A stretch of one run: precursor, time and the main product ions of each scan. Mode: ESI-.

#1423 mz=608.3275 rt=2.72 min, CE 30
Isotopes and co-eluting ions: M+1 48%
233.9049; 2 | 257.1050; 2 | 485.2828; 100 | 519.2471; 2

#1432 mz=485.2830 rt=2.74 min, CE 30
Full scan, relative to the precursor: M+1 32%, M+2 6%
485.2007; 1 | 485.2172; 1 | 485.2832; 100 | 485.3663; 1

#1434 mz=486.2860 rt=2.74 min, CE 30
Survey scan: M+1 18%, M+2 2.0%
486.2025; 1 | 486.2863; 100 | 486.3687; 1

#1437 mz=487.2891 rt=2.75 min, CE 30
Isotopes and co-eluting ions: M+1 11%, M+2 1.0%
83.9741; 1 | 128.0053; 1 | 150.0451; 1 | 317.1664; 1 | 487.2892; 100

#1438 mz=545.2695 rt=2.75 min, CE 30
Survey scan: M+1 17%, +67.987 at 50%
77.0522; 2 | 119.0266; 2 | 152.9959; 3 | 196.0379; 3 | 279.2332; 30 | 280.2365; 100 | 343.7009; 2 | 409.3425; 2 |
477.2817; 13 | 485.2823; 4

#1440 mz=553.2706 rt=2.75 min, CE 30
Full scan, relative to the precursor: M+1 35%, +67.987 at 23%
268.2359; 6 | 485.2830; 100

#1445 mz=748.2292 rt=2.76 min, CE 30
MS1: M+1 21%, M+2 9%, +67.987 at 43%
112.9853; 26 | 148.8120; 12 | 148.8178; 19 | 148.8235; 20 | 148.8289; 31 | 148.8362; 34 | 148.8418; 21 | 148.8474; 22 |
148.8534; 20 | 148.8595; 13 | 279.2331; 73 | 370.9383; 11 | 476.2790; 100 | 544.2655; 15

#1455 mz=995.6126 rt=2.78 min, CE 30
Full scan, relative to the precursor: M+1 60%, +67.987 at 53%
75.9778; 4 | 82.0866; 4 | 100.9819; 4 | 279.2330; 100 | 425.2366; 4 | 476.2788; 20 | 581.1806; 5 | 621.5000; 4

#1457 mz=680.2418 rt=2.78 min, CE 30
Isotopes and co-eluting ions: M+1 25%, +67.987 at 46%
112.9851; 8 | 129.8924; 4 | 196.0379; 5 | 279.2329; 100 | 304.9259; 4 | 408.1778; 6 | 408.2952; 6 | 476.2787; 61 |
511.1789; 4 | 544.2675; 14

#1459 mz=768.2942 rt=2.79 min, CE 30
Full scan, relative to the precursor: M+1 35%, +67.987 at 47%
93.9115; 4 | 112.9855; 100 | 180.9726; 6 | 235.8051; 4 | 237.7884; 4 | 380.9973; 4 | 407.0468; 5 | 491.4743; 4 |
495.7299; 4 | 615.1462; 4 | 747.3114; 4

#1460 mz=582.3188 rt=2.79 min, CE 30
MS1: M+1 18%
84.1110; 4 | 88.9209; 4 | 90.0646; 4 | 107.9658; 4 | 107.9883; 3 | 387.0560; 4 | 485.2826; 20 | 486.2865; 100 |
518.1495; 4

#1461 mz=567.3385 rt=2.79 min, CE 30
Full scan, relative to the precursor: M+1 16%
148.8082; 14 | 148.8175; 28 | 148.8261; 32 | 148.8360; 49 | 148.8450; 26 | 148.8538; 17 | 206.8155; 10 | 279.2329; 34 |
280.2366; 100 | 281.2397; 68 | 282.2426; 42 | 358.9714; 10 | 486.2853; 45 | 507.3202; 21

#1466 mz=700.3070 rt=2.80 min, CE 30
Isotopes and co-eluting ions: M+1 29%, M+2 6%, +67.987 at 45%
104.9903; 2 | 112.9855; 100 | 156.0828; 2 | 180.9732; 3 | 279.2321; 4 | 309.9427; 2 | 315.0136; 2 | 695.6844; 3

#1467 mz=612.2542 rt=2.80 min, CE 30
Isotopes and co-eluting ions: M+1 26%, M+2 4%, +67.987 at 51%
152.9963; 9 | 196.0378; 4 | 279.2331; 100 | 408.2964; 6 | 457.2357; 2 | 476.2784; 48 | 485.2823; 4 | 486.2868; 11 |
544.2654; 8

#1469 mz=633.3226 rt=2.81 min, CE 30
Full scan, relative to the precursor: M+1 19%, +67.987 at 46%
112.9856; 100 | 113.9888; 7 | 135.1544; 5 | 183.0849; 5 | 280.2375; 5 | 363.1906; 6 | 392.9189; 5 | 485.2828; 14 |
564.2113; 5 | 571.4249; 5

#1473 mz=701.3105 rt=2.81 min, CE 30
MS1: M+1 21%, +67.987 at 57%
112.9856; 100 | 147.0627; 9 | 178.9383; 8 | 252.0784; 9 | 360.1057; 8 | 485.2834; 12 | 489.2553; 12 | 509.7059; 8

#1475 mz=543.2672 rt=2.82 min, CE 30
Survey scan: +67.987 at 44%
105.9677; 3 | 190.1136; 4 | 339.1992; 23 | 363.2148; 4 | 389.2822; 5 | 407.2917; 100 | 425.0247; 4 | 485.2823; 10

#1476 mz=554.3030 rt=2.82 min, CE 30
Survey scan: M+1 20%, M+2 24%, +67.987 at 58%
131.9356; 5 | 179.1149; 4 | 224.0700; 5 | 268.7275; 4 | 269.8095; 4 | 279.2330; 100 | 289.7318; 4 | 398.1924; 4 |
408.2896; 4 | 485.2810; 4 | 486.2866; 80 | 504.3093; 14 | 530.5778; 5 | 543.0361; 4

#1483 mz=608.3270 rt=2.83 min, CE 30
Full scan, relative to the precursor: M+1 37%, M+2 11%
93.9359; 2 | 104.9172; 2 | 112.9853; 6 | 119.9730; 3 | 281.2497; 2 | 292.2136; 2 | 365.9681; 2 | 467.5672; 2 |
485.2827; 100 | 492.8371; 3 | 516.4030; 3

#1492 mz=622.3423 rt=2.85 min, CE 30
76.0303; 4 | 86.0823; 4 | 101.8833; 3 | 102.9568; 19 | 109.8852; 4 | 192.0529; 4 | 485.2833; 100 | 486.2861; 17 |
514.0921; 5 | 618.2604; 4

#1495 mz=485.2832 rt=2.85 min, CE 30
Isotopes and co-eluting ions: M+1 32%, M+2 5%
485.2006; 1 | 485.2173; 1 | 485.2831; 100 | 485.3662; 1

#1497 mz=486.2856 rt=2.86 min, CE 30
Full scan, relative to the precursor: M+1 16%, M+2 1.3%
486.2035; 1 | 486.2863; 100 | 486.3680; 1

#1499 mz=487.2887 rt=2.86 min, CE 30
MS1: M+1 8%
173.4898; 3 | 379.0086; 1 | 487.2893; 100

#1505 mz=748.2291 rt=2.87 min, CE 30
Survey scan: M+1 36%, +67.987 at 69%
104.9816; 12 | 112.9851; 22 | 115.1359; 11 | 204.8264; 12 | 209.2386; 11 | 221.1944; 12 | 279.2333; 89 | 407.7796; 11 |
466.4673; 13 | 476.2790; 100 | 526.8847; 13 | 544.2643; 26 | 650.4854; 12 | 676.5304; 15

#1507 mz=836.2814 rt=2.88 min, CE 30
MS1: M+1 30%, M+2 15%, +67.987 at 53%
112.9856; 100 | 154.1072; 10 | 168.9657; 10 | 179.8167; 10 | 180.9726; 14 | 198.2374; 11 | 248.9608; 19 | 391.8074; 13 |
671.9760; 12 | 685.1942; 10 | 775.2330; 11

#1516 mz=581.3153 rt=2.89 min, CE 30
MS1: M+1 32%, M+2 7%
485.2828; 100

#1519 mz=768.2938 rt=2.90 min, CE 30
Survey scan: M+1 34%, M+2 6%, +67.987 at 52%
78.0305; 6 | 88.8979; 7 | 112.9855; 100 | 121.1601; 7 | 161.0154; 8 | 195.8662; 6 | 565.0766; 7

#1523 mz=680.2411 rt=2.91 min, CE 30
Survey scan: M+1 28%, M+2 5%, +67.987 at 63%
112.9855; 9 | 169.9985; 6 | 183.8332; 6 | 196.0379; 10 | 222.1396; 6 | 243.0443; 7 | 279.2333; 100 | 293.1585; 6 |
406.9294; 7 | 422.3752; 6 | 464.1848; 6 | 476.2775; 56 | 544.2657; 18 | 549.3547; 6

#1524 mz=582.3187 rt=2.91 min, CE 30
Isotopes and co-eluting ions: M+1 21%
93.1213; 5 | 119.0665; 5 | 129.9116; 4 | 187.9568; 5 | 206.8841; 4 | 208.8589; 5 | 485.2844; 16 | 486.2860; 100 |
500.7041; 4

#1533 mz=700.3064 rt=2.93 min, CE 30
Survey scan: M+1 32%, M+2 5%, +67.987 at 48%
88.0228; 5 | 112.9855; 100 | 145.9907; 5 | 163.9594; 4 | 173.0784; 4 | 176.8322; 4 | 182.1414; 4 | 583.3617; 5 |
629.9846; 5

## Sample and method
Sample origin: Helicoverpa armigera
MS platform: Thermo Fusion Tribrid Orbitrap
Method: negative mode
Treatment: artificial diet (control)
Medium: artificial diet
Time: mid response (12-24 h)
Material: whole larvae
Sample: sample source: Mid
Data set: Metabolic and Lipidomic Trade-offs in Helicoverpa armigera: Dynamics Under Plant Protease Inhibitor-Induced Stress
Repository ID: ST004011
